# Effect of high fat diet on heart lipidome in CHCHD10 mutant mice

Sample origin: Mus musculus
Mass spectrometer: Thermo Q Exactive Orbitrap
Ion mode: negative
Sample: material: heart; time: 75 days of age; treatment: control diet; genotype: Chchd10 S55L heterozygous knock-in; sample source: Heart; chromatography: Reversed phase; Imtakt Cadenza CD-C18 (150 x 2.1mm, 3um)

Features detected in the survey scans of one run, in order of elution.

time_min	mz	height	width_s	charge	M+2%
1.86	300.0493	1.1e5	8	-	-
1.86	369.0223	9.6e4	7	-	-
1.86	446.0991	9.1e4	5	-	-
1.86	582.1924	8.9e4	6	-	-
1.86	274.1777	8.4e4	6	-	-
1.86	293.1765	8.4e4	106	-	-
1.86	611.1459	7.9e4	10	-	-
1.86	230.1513	7.8e4	6	-	-
1.86	711.2213	7.7e4	5	-	-
1.86	323.0291	7.6e4	6	-	-
1.86	290.1728	7.6e4	6	-	-
1.86	362.0515	7.1e4	6	-	-
1.86	752.2486	6.0e4	6	-	-
1.88	300.0398	3.1e5	11	-	-
1.88	325.1078	2.2e5	7	-	-
1.88	225.0995	1.3e5	13	-	-
1.88	549.1684	1.0e5	5	-	-
1.88	313.0312	6.7e4	5	-	-
1.88	236.0237	6.2e4	7	-	-
1.90	302.1015	2.1e5	6	-	-
1.90	241.0922	7.4e4	4	-	-
1.92	263.0976	5.9e5	5	-	-
1.92	307.1239	4.1e5	5	-	-
1.92	258.0621	3.1e5	8	-	-
1.92	280.9086	2.3e5	8	-	-
1.92	264.9347	2.1e5	8	-	-
1.92	364.8700	1.3e5	5	-	-
1.92	384.9964	1.3e5	12	-	-
1.92	326.1112	8.6e4	5	-	-
1.92	233.9847	7.7e4	5	-	-
1.92	406.8550	6.0e4	5	-	-
1.94	298.1139	6.2e5	7	-	-
1.94	217.0355	6.1e5	7	1	-
1.94	309.1129	4.5e5	7	-	-
1.94	344.0326	4.5e5	9	-	-
1.94	330.0471	3.1e5	9	-	-
1.94	313.1135	3.0e5	5	-	-
1.94	284.0416	2.3e5	6	-	-
1.94	272.0874	2.1e5	6	-	-
1.94	241.9607	2.0e5	6	-	-
1.94	203.0206	1.6e5	5	-	-
1.94	270.8799	1.5e5	4	-	-
1.94	254.9060	1.5e5	7	-	-
1.94	333.9152	1.5e5	5	-	-
1.94	206.1035	1.3e5	7	-	-
1.94	387.1149	1.2e5	9	-	-
1.94	236.0155	1.1e5	6	-	-
1.94	266.0375	1.1e5	6	-	-
1.94	373.9719	8.7e4	13	-	-
1.94	335.9510	7.6e4	7	-	-
1.94	341.1094	7.2e4	8	-	-
1.94	230.0072	7.1e4	13	-	-
1.94	465.1032	5.2e4	4	-	-
1.95	352.1221	5.3e5	5	-	-
1.95	323.0888	4.9e5	7	-	-
1.95	251.0322	4.2e5	5	-	-
1.95	229.0233	4.1e5	9	-	-
1.95	377.0859	3.2e5	8	-	-
1.95	281.0215	3.2e5	6	-	-
1.95	418.8695	3.2e5	6	-	-
1.95	404.9303	3.2e5	5	-	-
1.95	359.9179	3.0e5	6	-	-
1.95	325.1255	2.9e5	5	-	-
1.95	283.1138	2.9e5	7	-	-
1.95	383.1148	2.7e5	11	-	-
1.95	218.9945	2.7e5	7	-	-
1.95	229.0119	2.7e5	22	-	-
1.95	420.8665	2.7e5	3	-	-
1.95	267.9633	2.6e5	6	-	-
1.95	203.9947	2.6e5	6	-	-
1.95	444.9818	2.6e5	6	-	-
1.95	343.9436	2.5e5	7	-	-
1.95	251.9894	2.5e5	8	-	-
1.95	267.0062	2.4e5	6	-	-
1.95	214.0488	2.4e5	8	-	-
1.95	428.8982	2.4e5	6	-	-
1.95	399.0998	2.4e5	10	-	-
1.95	429.1267	2.3e5	8	-	-
1.95	257.9347	2.3e5	5	-	-
1.95	349.8889	2.3e5	6	-	-
1.95	350.9917	2.1e5	6	-	-
1.95	328.9630	2.0e5	6	-	-
1.95	222.0984	2.0e5	8	-	-
1.95	434.9530	1.7e5	6	-	-
1.95	362.9080	1.7e5	6	-	-
1.95	533.9103	1.7e5	5	-	-
1.95	443.8791	1.6e5	6	-	-
1.95	388.9571	1.6e5	5	-	-
1.95	420.9052	1.6e5	7	-	-
1.95	460.9554	1.5e5	5	-	-
1.95	477.9954	1.5e5	8	-	-
1.95	284.0985	1.5e5	5	-	-
1.95	515.9594	1.5e5	5	-	-
1.95	349.9987	1.5e5	5	-	-
1.95	414.9601	1.4e5	8	-	-
1.95	518.9143	1.4e5	6	-	-
1.95	316.9826	1.4e5	6	-	-
1.95	365.8627	1.3e5	6	-	-
1.95	274.0370	1.3e5	8	-	-
1.95	381.9648	1.3e5	6	-	-
1.95	219.9786	1.3e5	8	-	-
1.95	365.9725	1.3e5	7	-	-
1.95	278.0429	1.3e5	5	-	-
1.95	412.9242	1.3e5	5	-	-
1.95	297.0109	1.3e5	5	-	-
1.95	282.0112	1.2e5	5	-	-
1.95	337.0535	1.2e5	8	-	-
1.95	357.9984	1.2e5	5	-	-
1.95	394.1024	1.1e5	6	-	-
1.95	391.9825	1.1e5	7	-	-
1.95	379.0831	1.1e5	3	-	-
1.95	511.8669	1.1e5	7	-	-
1.95	329.0873	9.7e4	6	-	-
1.95	345.0462	9.6e4	6	-	-
1.95	352.0525	9.5e4	9	-	-
1.95	299.0970	8.5e4	8	-	-
1.95	491.0292	7.0e4	8	-	-
1.97	419.0218	6.9e5	7	-	-
1.97	507.9073	6.5e5	6	-	-
1.97	357.0893	6.4e5	9	-	-
1.97	580.9720	5.4e5	6	-	-
1.97	269.0547	4.8e5	7	-	-
1.97	418.0008	4.8e5	6	-	-
1.97	488.0025	4.5e5	6	-	-
1.97	523.8813	4.5e5	6	-	-
1.97	344.9366	4.4e5	7	-	-
1.97	440.0288	4.2e5	6	-	-
1.97	466.1235	4.1e5	6	-	-
1.97	328.0589	3.9e5	9	-	-
1.97	491.9337	3.6e5	6	-	-
1.97	509.9041	3.5e5	6	-	-
1.97	360.9109	3.4e5	7	-	-
1.97	513.9618	3.4e5	6	-	-
1.97	403.0474	3.2e5	6	-	-
1.97	345.0974	3.1e5	7	-	-
1.97	299.0877	3.0e5	8	-	-
1.97	354.9656	3.0e5	6	-	-
1.97	315.0249	2.9e5	6	-	-
1.97	304.0709	2.9e5	7	-	-
1.97	525.8783	2.8e5	6	-	-
1.97	258.0751	2.8e5	7	-	-
1.97	217.0298	2.7e5	6	-	-
1.97	438.9272	2.6e5	6	-	-
1.97	517.9369	2.6e5	5	-	-
1.97	285.1127	2.6e5	7	-	-
1.97	505.9739	2.5e5	6	-	-
1.97	366.9652	2.5e5	6	-	-
1.97	233.0779	2.5e5	7	-	-
1.97	361.0205	2.4e5	6	-	-
1.97	279.0273	2.3e5	9	-	-
1.97	424.0556	2.2e5	3	-	-
1.97	512.8592	2.2e5	6	-	-
1.97	523.9919	2.2e5	5	-	-
1.97	469.0472	2.2e5	8	-	-
1.97	493.9310	2.1e5	5	-	-
1.97	543.0158	2.1e5	5	-	-
1.97	290.0108	2.1e5	7	-	-
1.97	314.0875	2.0e5	8	-	-
1.97	375.8915	2.0e5	7	-	-
1.97	454.9010	2.0e5	6	-	-
1.97	256.0597	2.0e5	6	-	-
1.97	670.8787	2.0e5	7	-	-
1.97	529.9365	2.0e5	3	-	-
1.97	489.9998	1.9e5	7	-	-
1.97	338.9915	1.9e5	5	-	-
1.97	509.9430	1.9e5	3	-	-
1.97	603.0029	1.8e5	6	-	-
1.97	743.9416	1.8e5	3	-	-
1.97	455.0296	1.8e5	5	-	-
1.97	476.0062	1.7e5	6	-	-
1.97	376.9942	1.6e5	6	-	-
1.97	506.9149	1.6e5	7	-	-
1.97	224.9591	1.6e5	5	-	-
1.97	408.9937	1.6e5	6	-	-
1.97	472.0546	1.6e5	8	-	-
1.97	370.9406	1.6e5	6	-	-
1.97	429.0077	1.5e5	7	-	-
1.97	581.8403	1.5e5	5	-	-
1.97	444.8724	1.5e5	7	-	-
1.97	286.0606	1.4e5	7	-	-
1.97	539.9652	1.4e5	6	-	-
1.97	314.0970	1.4e5	7	-	-
1.97	350.0718	1.2e5	7	-	-
1.97	315.0814	1.2e5	7	-	-
1.97	422.9536	1.2e5	7	-	-
1.97	472.0287	1.1e5	7	-	-
1.97	398.9860	1.1e5	8	-	-
1.97	315.0718	1.1e5	8	-	-
1.97	510.0111	8.9e4	7	-	-
1.97	376.0090	8.2e4	6	-	-
1.97	318.0611	7.0e4	7	-	-
1.99	577.0411	6.4e5	6	-	-
1.99	612.9200	6.0e5	5	-	-
1.99	346.9725	5.4e5	7	-	-
1.99	293.0495	5.2e5	7	-	-
1.99	514.0053	4.6e5	6	-	-
1.99	499.0513	4.6e5	5	-	-
1.99	503.9766	3.9e5	7	-	-
1.99	413.1429	3.8e5	6	-	-
1.99	598.9432	3.4e5	5	-	-
